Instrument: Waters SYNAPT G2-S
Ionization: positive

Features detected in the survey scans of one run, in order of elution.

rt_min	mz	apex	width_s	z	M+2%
8.61	835.3736	6.6e3	30	-	-
8.61	209.0928	5.7e3	35	-	-
8.61	292.1173	5.5e3	25	-	-
8.61	407.0743	5.5e3	17	-	-
8.61	282.1540	4.9e3	30	-	-
8.61	635.1565	4.8e3	26	-	-
8.61	636.1618	4.5e3	22	-	-
8.61	456.1844	3.7e3	21	-	-
8.61	184.0730	3.5e3	30	-	-
8.61	412.1581	3.2e3	22	-	-
8.61	359.2641	3.0e3	17	-	-
8.61	243.0945	3.0e3	37	-	-
8.61	828.2956	2.9e3	64	-	-
8.61	820.3977	2.8e3	17	-	-
8.61	126.0550	2.0e3	30	-	-
8.61	497.2337	1.4e3	25	-	-
8.70	220.1176	7.6e3	22	-	-
8.70	391.1004	7.2e3	12	-	-
8.70	430.3008	5.5e3	17	-	-
8.70	291.0692	5.2e3	17	-	-
8.70	534.2938	5.0e3	22	-	-
8.70	140.0691	4.3e3	30	-	-
8.70	366.0939	3.9e3	25	-	-
8.70	173.0921	2.8e3	30	-	-
8.70	341.1217	2.7e3	21	-	-
8.70	328.2216	2.5e3	17	-	-
8.70	506.2744	1.8e3	33	-	-
8.70	623.2861	1.7e3	33	-	-
8.76	245.1208	7.1e3	12	-	-
8.76	162.0762	5.4e3	26	-	-
8.76	198.1125	4.6e3	21	-	-
8.76	518.3180	4.1e3	21	-	-
8.76	192.1230	4.0e3	51	-	-
8.76	415.1199	3.9e3	17	-	-
8.76	260.1960	3.9e3	21	-	-
8.76	641.3479	3.5e3	26	-	-
8.76	539.2213	2.8e3	22	-	-
8.76	310.1754	2.2e3	30	-	-
8.76	701.4062	2.0e3	22	-	-
8.76	187.1444	1.3e3	46	-	-
8.84	130.0504	7.0e3	30	-	-
8.84	567.3837	6.9e3	16	-	-
8.84	190.1067	6.2e3	12	-	-
8.84	240.2318	5.4e3	37	-	-
8.84	383.2283	4.9e3	33	-	-
8.84	213.1235	3.7e3	30	-	-
8.84	731.3902	2.5e3	17	-	-
8.84	764.4064	2.4e3	33	-	-
8.84	249.1330	2.1e3	42	-	-
8.84	268.2630	1.9e3	30	-	-
8.84	194.1173	1.9e3	59	-	-
8.84	146.0273	1.9e3	21	-	-
8.84	308.0908	1.6e3	55	-	-
8.90	370.0995	4.9e3	25	-	-
8.90	113.1077	2.5e3	21	-	-
8.90	246.0954	2.4e3	25	-	-
8.96	100.0221	6.9e3	16	-	-
8.96	282.0669	6.8e3	17	-	-
8.96	208.9782	6.8e3	21	-	-
8.96	165.0093	6.4e3	16	-	-
8.96	117.0549	6.4e3	16	-	-
8.96	209.0383	5.6e3	21	-	-
8.96	376.0867	5.4e3	16	-	-
8.96	376.9760	4.1e3	16	-	-
8.96	201.1173	3.7e3	21	-	-
8.96	125.0172	2.0e3	16	-	-
8.96	458.4710	1.3e3	42	-	-
9.05	731.7310	5.3e3	17	-	-
9.05	166.9861	4.5e3	21	-	-
9.05	196.0960	3.5e3	38	-	-
9.05	255.0909	2.9e3	17	-	-
9.05	225.1229	2.2e3	47	-	-
9.11	684.2009	6.6e3	38	-	-
9.11	208.1695	5.1e3	35	-	-
9.11	685.2017	5.0e3	47	-	-
9.11	686.1993	4.1e3	56	-	-
9.11	281.0501	3.1e3	25	-	-
9.11	355.0691	2.9e3	22	-	-
9.11	492.2583	2.6e3	17	-	-
9.11	169.1337	2.2e3	25	-	-
9.11	611.1848	1.9e3	68	-	-
9.11	280.0969	1.9e3	37	-	-
9.11	341.0169	1.8e3	25	-	-
9.11	194.1539	1.7e3	21	-	-
9.11	230.2476	1.6e3	25	-	-
9.11	334.3374	1.3e3	33	-	-
9.11	348.3254	9.8e2	26	-	-
9.19	195.9940	6.9e3	17	-	-
9.19	246.9325	4.2e3	30	-	-
9.19	207.0234	3.1e3	22	-	-
9.19	543.1300	2.4e3	17	-	-
9.19	361.3653	1.8e3	42	-	-
9.19	824.6543	1.8e3	21	-	-
9.19	208.0288	1.7e3	17	-	-
9.19	701.4058	1.5e3	17	-	-
9.19	439.1911	1.3e3	26	-	-
9.19	326.3779	1.1e3	33	-	-
9.25	381.2506	4.0e3	30	-	-
9.25	779.1494	4.0e3	21	1	77
9.25	192.0325	3.5e3	21	-	-
